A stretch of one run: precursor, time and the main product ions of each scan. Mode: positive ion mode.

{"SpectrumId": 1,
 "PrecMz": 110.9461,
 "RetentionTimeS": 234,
 "peaks": [[62.9286,100],[64.9266,39],[65.0379,14],[67.0536,34],[69.0693,20],[70.0646,96],[71.0481,29],[71.0842,16],[77.0377,38],[79.0533,29],[81.0693,26],[87.0431,31],[88.0746,40],[89.0590,55],[91.0531,32],[93.0688,15],[95.0841,15],[105.0685,18]]}

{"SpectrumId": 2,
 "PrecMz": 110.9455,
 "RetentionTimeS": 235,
 "peaks": [[62.9283,100],[64.9268,41],[67.0536,35],[69.0701,15],[70.0646,73],[71.0485,22],[71.0852,14],[77.0381,38],[79.0542,31],[81.0688,23],[87.0437,24],[88.0753,28],[89.0588,54],[90.9758,14],[91.0536,20],[93.0676,14],[95.0838,19],[105.0686,15]]}

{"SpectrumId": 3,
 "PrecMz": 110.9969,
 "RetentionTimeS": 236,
 "peaks": [[62.9286,100],[64.9265,42],[65.0384,11],[67.0537,30],[69.0696,15],[70.0646,56],[71.0481,21],[73.0280,12],[77.0385,42],[79.0532,21],[81.0687,25],[87.0431,26],[88.0744,28],[89.0583,40],[91.0536,25],[93.0693,11],[95.0844,16],[105.0692,15]]}

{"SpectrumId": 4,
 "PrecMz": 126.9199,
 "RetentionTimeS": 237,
 "peaks": [[62.9285,100],[64.9267,47],[65.0381,13],[67.0535,28],[69.0694,15],[70.0644,42],[71.0482,23],[73.0282,19],[77.0375,47],[79.0534,25],[81.0696,17],[87.0437,20],[88.0753,14],[89.0585,45],[91.0535,24],[93.0693,13],[97.0648,12],[105.0680,13]]}

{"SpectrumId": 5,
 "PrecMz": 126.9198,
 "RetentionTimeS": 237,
 "peaks": [[62.9285,100],[64.9268,39],[65.0384,14],[67.0539,31],[69.0693,24],[70.0648,76],[71.0485,26],[73.0281,14],[77.0387,50],[79.0537,28],[81.0700,19],[87.0438,27],[88.0750,21],[89.0590,52],[91.0541,37],[95.0843,17],[105.0692,19],[123.0798,16]]}

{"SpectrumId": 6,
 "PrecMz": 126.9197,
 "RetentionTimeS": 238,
 "peaks": [[62.9284,100],[64.9265,44],[65.0374,23],[67.0536,34],[69.0693,25],[70.0648,65],[71.0484,18],[73.0273,16],[77.0378,32],[79.0536,26],[81.0690,20],[87.0437,25],[88.0752,33],[89.0592,49],[91.0534,29],[93.0690,23],[115.0521,14],[123.0788,15]]}

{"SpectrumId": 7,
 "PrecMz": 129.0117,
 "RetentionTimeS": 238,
 "peaks": [[62.9286,100],[64.9266,41],[67.0538,29],[69.0691,14],[70.0648,75],[71.0488,22],[73.0279,17],[77.0379,44],[79.0536,25],[81.0691,21],[87.0436,27],[88.0754,27],[89.0591,49],[90.9757,13],[91.0530,26],[93.0694,14],[95.0849,13],[107.0837,12]]}

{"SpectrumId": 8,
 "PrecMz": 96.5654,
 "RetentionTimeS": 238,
 "peaks": [[62.9285,100],[64.9268,39],[65.0377,15],[67.0542,26],[69.0698,21],[70.0646,96],[71.0486,22],[71.0847,14],[73.0278,27],[77.0380,37],[79.0535,26],[81.0694,22],[87.0436,22],[88.0751,32],[89.0588,51],[90.9764,14],[91.0536,23],[93.0685,17]]}

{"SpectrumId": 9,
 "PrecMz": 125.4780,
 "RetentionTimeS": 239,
 "peaks": [[62.9283,100],[64.9267,33],[67.0536,21],[69.0691,20],[70.0644,86],[71.0483,20],[71.0845,20],[73.0282,22],[77.0380,33],[79.0532,21],[81.0689,18],[87.0439,26],[88.0750,33],[89.0592,46],[91.0537,28],[93.0693,15],[95.0850,16],[105.0693,18]]}

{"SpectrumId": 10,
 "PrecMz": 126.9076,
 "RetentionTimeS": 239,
 "peaks": [[62.9224,100],[64.9207,39],[65.0325,13],[67.0469,30],[69.0622,20],[70.0580,91],[71.0415,22],[71.0780,15],[73.0217,24],[77.0305,29],[79.0461,28],[81.0615,23],[87.0353,23],[88.0667,33],[89.0509,49],[91.0455,26],[95.0757,19],[123.0682,13]]}

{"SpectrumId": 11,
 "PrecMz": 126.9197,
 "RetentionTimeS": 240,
 "peaks": [[62.9284,100],[64.9265,55],[65.0378,17],[67.0538,40],[69.0695,24],[70.0645,85],[71.0491,22],[71.0853,14],[73.0277,14],[77.0380,38],[79.0536,27],[80.0518,17],[81.0694,27],[87.0430,32],[88.0749,32],[89.0592,57],[91.0531,20],[95.0848,20]]}

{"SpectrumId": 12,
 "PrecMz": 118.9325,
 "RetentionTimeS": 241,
 "peaks": [[62.9284,100],[64.9266,35],[65.0378,22],[67.0536,32],[69.0691,18],[70.0648,70],[71.0489,22],[71.0844,15],[73.0277,16],[77.0378,39],[79.0536,39],[80.0534,14],[81.0696,28],[87.0438,25],[88.0745,28],[89.0588,55],[91.0540,33],[93.0689,16]]}

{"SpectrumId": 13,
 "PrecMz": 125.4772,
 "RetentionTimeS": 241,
 "peaks": [[62.9284,100],[64.9268,40],[65.0384,15],[67.0540,22],[69.0695,16],[70.0650,62],[71.0488,16],[77.0379,38],[79.0539,24],[80.0523,13],[81.0696,23],[87.0433,24],[88.0754,17],[89.0592,45],[91.0537,28],[93.0681,12],[95.0837,13],[105.0688,13]]}

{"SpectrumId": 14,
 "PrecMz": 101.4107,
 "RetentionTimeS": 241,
 "peaks": [[62.9226,100],[64.9207,46],[65.0313,16],[67.0470,34],[69.0265,11],[69.0623,17],[70.0580,46],[71.0413,26],[73.0206,15],[77.0302,33],[79.0457,25],[81.0608,23],[87.0349,30],[88.0664,23],[89.0503,58],[91.0446,30],[93.0602,18],[95.0756,16]]}

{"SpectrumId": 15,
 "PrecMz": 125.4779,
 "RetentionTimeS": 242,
 "peaks": [[62.9285,100],[64.9264,43],[65.0386,15],[67.0536,31],[69.0695,24],[70.0647,56],[71.0481,21],[73.0278,23],[77.0382,34],[79.0536,33],[81.0688,25],[87.0431,30],[88.0754,20],[89.0595,53],[91.0544,32],[93.0686,18],[95.0845,18],[105.0687,22]]}

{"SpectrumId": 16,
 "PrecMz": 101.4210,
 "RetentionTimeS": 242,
 "peaks": [[62.9286,100],[64.9266,34],[65.0379,12],[67.0536,39],[69.0687,18],[70.0645,53],[71.0486,21],[73.0277,24],[77.0380,38],[79.0533,27],[80.0526,10],[81.0687,26],[87.0435,23],[88.0751,18],[89.0594,52],[90.9754,14],[91.0533,31],[95.0849,21]]}

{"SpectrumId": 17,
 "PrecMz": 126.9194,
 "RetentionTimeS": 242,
 "peaks": [[62.9285,100],[64.9268,43],[65.0378,17],[67.0534,30],[69.0694,26],[70.0645,63],[71.0486,19],[73.0283,21],[77.0378,27],[79.0536,25],[81.0688,16],[87.0434,23],[88.0745,16],[89.0594,55],[91.0537,26],[93.0683,14],[95.0855,16],[105.0700,14]]}

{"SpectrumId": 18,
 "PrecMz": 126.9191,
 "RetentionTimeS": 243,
 "peaks": [[62.9284,100],[64.9266,44],[65.0381,14],[67.0533,30],[69.0695,22],[70.0649,66],[71.0489,28],[73.0279,22],[77.0376,41],[79.0530,22],[81.0693,21],[87.0436,33],[88.0755,26],[89.0590,65],[91.0529,35],[93.0687,15],[95.0845,17],[105.0689,16]]}

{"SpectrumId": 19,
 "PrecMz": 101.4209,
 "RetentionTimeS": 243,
 "peaks": [[62.9284,78],[64.9266,43],[65.0377,14],[67.0538,30],[69.0695,20],[70.0647,100],[71.0486,25],[71.0845,13],[73.0278,22],[77.0380,47],[79.0532,25],[80.0526,12],[81.0689,18],[87.0437,22],[88.0751,26],[89.0594,68],[91.0537,29],[95.0843,14]]}

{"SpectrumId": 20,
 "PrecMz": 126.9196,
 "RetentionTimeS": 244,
 "peaks": [[62.9283,86],[64.9265,36],[67.0540,28],[69.0689,14],[70.0647,100],[71.0486,16],[71.0849,13],[73.0281,24],[77.0376,33],[79.0533,24],[81.0694,21],[87.0432,21],[88.0750,32],[89.0592,59],[91.0537,20],[93.0694,12],[95.0842,14],[123.0788,15]]}

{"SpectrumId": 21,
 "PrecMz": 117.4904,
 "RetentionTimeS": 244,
 "peaks": [[62.9285,65],[64.9267,25],[65.0378,12],[67.0534,21],[68.0497,12],[69.0698,19],[70.0646,100],[71.0488,13],[73.0283,15],[77.0379,34],[79.0532,18],[81.0687,18],[87.0437,22],[88.0754,25],[89.0593,47],[91.0532,26],[95.0849,15],[105.0689,17]]}

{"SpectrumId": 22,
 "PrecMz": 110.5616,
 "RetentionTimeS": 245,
 "peaks": [[62.9285,47],[64.9264,19],[65.0377,9],[67.0536,16],[69.0686,9],[70.0646,100],[71.0486,12],[71.0845,11],[73.0279,17],[77.0379,26],[79.0538,12],[81.0695,11],[87.0438,16],[88.0757,24],[89.0590,30],[91.0533,15],[93.0685,10],[95.0848,8]]}

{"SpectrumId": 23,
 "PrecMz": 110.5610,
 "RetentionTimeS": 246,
 "peaks": [[62.9284,58],[64.9269,27],[65.0384,9],[67.0535,18],[69.0697,15],[70.0645,100],[71.0486,13],[71.0853,9],[73.0280,9],[77.0380,25],[79.0538,15],[81.0696,15],[87.0435,14],[88.0746,21],[89.0589,38],[91.0533,13],[93.0692,9],[95.0857,11]]}

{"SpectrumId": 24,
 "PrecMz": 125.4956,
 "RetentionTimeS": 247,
 "peaks": [[62.9285,80],[64.9265,29],[67.0543,24],[69.0697,15],[70.0646,100],[71.0489,19],[73.0275,17],[77.0380,33],[79.0537,27],[81.0692,25],[87.0437,23],[88.0753,28],[89.0587,52],[90.9763,15],[91.0530,17],[93.0687,19],[95.0844,14],[123.0794,12]]}

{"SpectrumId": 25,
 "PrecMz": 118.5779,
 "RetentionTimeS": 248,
 "peaks": [[62.9283,53],[64.9268,23],[67.0538,22],[69.0327,11],[69.0689,12],[70.0649,100],[71.0491,17],[71.0848,12],[73.0281,20],[77.0380,22],[79.0537,24],[81.0700,15],[87.0432,22],[88.0750,24],[89.0586,43],[91.0535,18],[93.0688,12],[95.0855,12]]}

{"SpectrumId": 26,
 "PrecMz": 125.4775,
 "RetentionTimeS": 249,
 "peaks": [[62.9283,52],[64.9266,22],[67.0542,20],[68.0509,7],[69.0701,9],[70.0646,100],[71.0486,15],[71.0850,12],[73.0281,13],[77.0381,24],[79.0535,12],[81.0696,14],[87.0433,19],[88.0753,27],[89.0588,31],[91.0529,11],[93.0696,8],[95.0844,11]]}

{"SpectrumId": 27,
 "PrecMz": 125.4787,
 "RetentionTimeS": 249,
 "peaks": [[62.9283,57],[64.9267,25],[65.0381,11],[67.0535,18],[69.0694,17],[70.0647,100],[71.0484,13],[73.0281,15],[77.0385,22],[79.0536,14],[81.0684,12],[87.0436,16],[88.0752,34],[89.0589,31],[91.0539,19],[93.0690,14],[95.0842,11],[105.0691,11]]}

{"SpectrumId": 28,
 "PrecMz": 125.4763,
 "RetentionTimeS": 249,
 "peaks": [[62.9285,59],[64.9265,33],[65.0384,12],[67.0529,17],[69.0693,11],[70.0648,100],[71.0486,14],[71.0849,10],[73.0280,23],[77.0377,30],[79.0539,14],[81.0688,14],[87.0433,19],[88.0751,29],[89.0593,42],[90.9757,9],[91.0536,15],[95.0840,13]]}

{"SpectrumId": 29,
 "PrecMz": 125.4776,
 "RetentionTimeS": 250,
 "peaks": [[62.9283,62],[64.9262,31],[67.0537,29],[69.0690,20],[70.0646,100],[71.0487,18],[71.0848,12],[73.0277,26],[77.0376,28],[79.0536,19],[81.0694,19],[87.0433,18],[88.0751,37],[89.0595,50],[91.0535,18],[93.0685,16],[95.0848,12],[105.0681,12]]}

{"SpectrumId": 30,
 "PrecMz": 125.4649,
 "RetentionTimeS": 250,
 "peaks": [[62.9228,86],[64.9203,41],[67.0471,40],[69.0630,22],[70.0578,100],[71.0422,25],[71.0785,15],[73.0208,24],[77.0311,36],[79.0457,23],[81.0622,28],[87.0355,34],[88.0666,45],[89.0506,59],[90.9675,13],[91.0453,31],[93.0605,15],[105.0588,13]]}

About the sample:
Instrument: 6540 Q-TOF LC/MS
Preparation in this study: Purified toxin standards analysed by reverse-phase LC-MS/MS on an Agilent 6540 Q-TOF.
Run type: standard
Material: azaspiracid AZA-33
Data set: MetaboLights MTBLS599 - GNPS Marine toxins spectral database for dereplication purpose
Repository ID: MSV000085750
